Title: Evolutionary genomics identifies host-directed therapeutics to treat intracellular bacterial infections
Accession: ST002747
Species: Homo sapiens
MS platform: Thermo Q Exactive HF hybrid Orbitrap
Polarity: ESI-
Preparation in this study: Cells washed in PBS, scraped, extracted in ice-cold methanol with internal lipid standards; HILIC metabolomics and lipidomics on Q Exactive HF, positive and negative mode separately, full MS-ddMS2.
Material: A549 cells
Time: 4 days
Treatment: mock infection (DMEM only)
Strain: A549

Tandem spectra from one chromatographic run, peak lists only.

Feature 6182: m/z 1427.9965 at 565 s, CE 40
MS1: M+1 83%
strong (>30%): 1427.995 699.498 671.467 281.249 253.217 152.995
medium (5-30%): 417.241 389.210
weak (<5%): 835.493 807.459 755.524 727.490 435.251 407.220 282.252 134.984

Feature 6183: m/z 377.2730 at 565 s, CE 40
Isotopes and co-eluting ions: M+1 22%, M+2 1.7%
strong (>30%): 301.799 225.814 201.963 81.054

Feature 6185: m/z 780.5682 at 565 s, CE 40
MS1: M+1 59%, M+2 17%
strong (>30%): 61.987
medium (5-30%): 301.800 128.138
weak (<5%): 80.098

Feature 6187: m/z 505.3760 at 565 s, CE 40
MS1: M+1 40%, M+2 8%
strong (>30%): 59.013
medium (5-30%): 445.355
weak (<5%): 402.830 331.266 313.258 301.794 51.979

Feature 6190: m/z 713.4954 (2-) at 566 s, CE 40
strong (>30%): 281.249
medium (5-30%): 581.375 417.240 389.208 282.254 253.218 152.995
weak (<5%): 1149.597 1145.740 923.030 567.290 301.791 209.570 190.345 185.552 102.476

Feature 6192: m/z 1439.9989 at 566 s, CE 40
strong (>30%): 1439.989 281.249 279.233 267.233 152.995
medium (5-30%): 711.499 699.500 697.481 685.483 683.470 671.465 417.239 415.226 403.227 253.217
weak (<5%): 301.804 301.773 295.264 293.248 267.263 255.234 159.999

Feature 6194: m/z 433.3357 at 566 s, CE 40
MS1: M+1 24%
strong (>30%): 59.013
medium (5-30%): 304.009 301.809 301.771

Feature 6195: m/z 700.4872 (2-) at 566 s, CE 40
strong (>30%): 281.249
medium (5-30%): 1119.732 824.294 568.367 391.224 389.208 282.252 255.233 253.219 227.202 152.995
weak (<5%): 356.776

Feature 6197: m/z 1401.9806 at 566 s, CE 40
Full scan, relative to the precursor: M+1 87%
strong (>30%): 1401.979 281.249 255.233 253.217 152.995
medium (5-30%): 699.499 673.483 671.467 645.451 417.242 391.226 389.210 227.202 96.968
weak (<5%): 809.476 807.461 729.510 727.494 435.251 409.238 407.221 363.194

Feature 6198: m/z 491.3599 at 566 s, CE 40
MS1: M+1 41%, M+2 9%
strong (>30%): 391.722 322.808 301.815 301.781 262.039 114.020

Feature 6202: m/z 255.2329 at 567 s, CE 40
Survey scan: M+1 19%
strong (>30%): 255.233
weak (<5%): 79.305

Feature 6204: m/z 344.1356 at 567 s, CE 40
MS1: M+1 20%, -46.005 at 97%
strong (>30%): 301.803 218.079 202.885 184.043 118.978 70.022

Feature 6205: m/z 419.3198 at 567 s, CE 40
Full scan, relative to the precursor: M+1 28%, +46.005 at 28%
strong (>30%): 301.779 269.770 86.820 77.634 59.013 55.235

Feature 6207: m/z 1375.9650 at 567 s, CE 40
strong (>30%): 1375.963 673.481 645.451 281.249 255.233 227.201 152.995
medium (5-30%): 391.226 363.194 253.217 96.968
weak (<5%): 809.475 781.444 417.240 409.236 400.989 389.211 381.201 255.264 179.127 152.897 152.882

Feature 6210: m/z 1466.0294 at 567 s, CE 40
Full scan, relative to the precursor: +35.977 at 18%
strong (>30%): 281.249 253.217 152.995
medium (5-30%): 723.498 685.484 441.240 417.244 305.249 295.266 279.234 267.233
weak (<5%): 484.297 210.104

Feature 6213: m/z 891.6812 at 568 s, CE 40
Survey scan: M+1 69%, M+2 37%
strong (>30%): 831.664 741.610 699.554 426.776 259.179
medium (5-30%): 88.865

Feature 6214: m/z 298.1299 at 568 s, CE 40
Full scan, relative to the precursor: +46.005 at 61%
strong (>30%): 184.043 60.974
medium (5-30%): 166.032 164.018
weak (<5%): 148.023

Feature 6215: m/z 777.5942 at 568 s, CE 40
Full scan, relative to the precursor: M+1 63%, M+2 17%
strong (>30%): 717.575 627.522 301.790
medium (5-30%): 481.857 99.075

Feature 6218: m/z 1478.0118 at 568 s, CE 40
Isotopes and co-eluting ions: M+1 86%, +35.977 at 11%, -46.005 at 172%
strong (>30%): 1478.016 281.249 152.995
medium (5-30%): 723.492 721.482 699.496 417.241 303.233 301.817 301.774 279.234
weak (<5%): 697.482 585.891 439.227 313.315 305.248 256.225 250.194

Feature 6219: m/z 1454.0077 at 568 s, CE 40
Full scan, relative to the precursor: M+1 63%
strong (>30%): 1454.007 281.249 152.995
medium (5-30%): 699.501 697.483 671.473 417.241 415.224 282.252 279.233 253.217
weak (<5%): 1129.153 755.525 753.514 725.515 435.256 307.265 301.808 286.834 283.258 254.220 166.141

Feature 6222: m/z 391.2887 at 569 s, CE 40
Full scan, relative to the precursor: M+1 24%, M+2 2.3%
strong (>30%): 59.013
medium (5-30%): 301.797
weak (<5%): 331.268 277.134 229.040

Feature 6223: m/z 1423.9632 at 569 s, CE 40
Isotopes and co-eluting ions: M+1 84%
strong (>30%): 1423.963 281.249
medium (5-30%): 255.233 254.944 253.217 227.200 152.995
weak (<5%): 831.457 829.439 310.969 301.800 229.243 134.984

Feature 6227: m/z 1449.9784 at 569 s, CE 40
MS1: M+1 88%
strong (>30%): 1449.977 281.249 253.217
medium (5-30%): 152.995
weak (<5%): 1145.750 857.474 829.444 417.239 389.211 310.969 301.793 279.233 255.233 254.944 214.951 161.123 161.106 134.984

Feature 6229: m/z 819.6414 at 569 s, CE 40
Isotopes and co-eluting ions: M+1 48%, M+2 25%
strong (>30%): 759.619 627.526
medium (5-30%): 216.217 182.166

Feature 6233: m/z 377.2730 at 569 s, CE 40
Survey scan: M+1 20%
strong (>30%): 301.797 227.802 191.082 83.991 52.946
medium (5-30%): 357.959 343.883 283.229 249.101

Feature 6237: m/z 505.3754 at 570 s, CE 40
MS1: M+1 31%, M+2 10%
strong (>30%): 59.013
medium (5-30%): 445.354 301.784
weak (<5%): 377.759 313.258 214.093 72.080

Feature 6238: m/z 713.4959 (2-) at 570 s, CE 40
strong (>30%): 281.249
medium (5-30%): 417.242 389.212 282.253 253.217 152.995
weak (<5%): 1146.738 1145.736 713.497 581.374 418.241 281.221 254.222

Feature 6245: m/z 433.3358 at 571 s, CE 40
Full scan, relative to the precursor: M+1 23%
strong (>30%): 59.013
medium (5-30%): 418.991 372.186 301.796 299.820 208.064

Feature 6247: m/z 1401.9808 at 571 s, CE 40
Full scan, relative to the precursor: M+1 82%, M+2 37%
strong (>30%): 1401.979 281.249 255.233 253.217 152.995
medium (5-30%): 699.499 673.482 671.467 645.451 417.241 391.225 389.211 227.201 96.968
weak (<5%): 809.477 807.461 729.506 727.490 435.252 409.235 407.220 363.193

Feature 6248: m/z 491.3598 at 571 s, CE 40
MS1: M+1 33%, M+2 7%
strong (>30%): 325.302 195.915 122.083 55.069
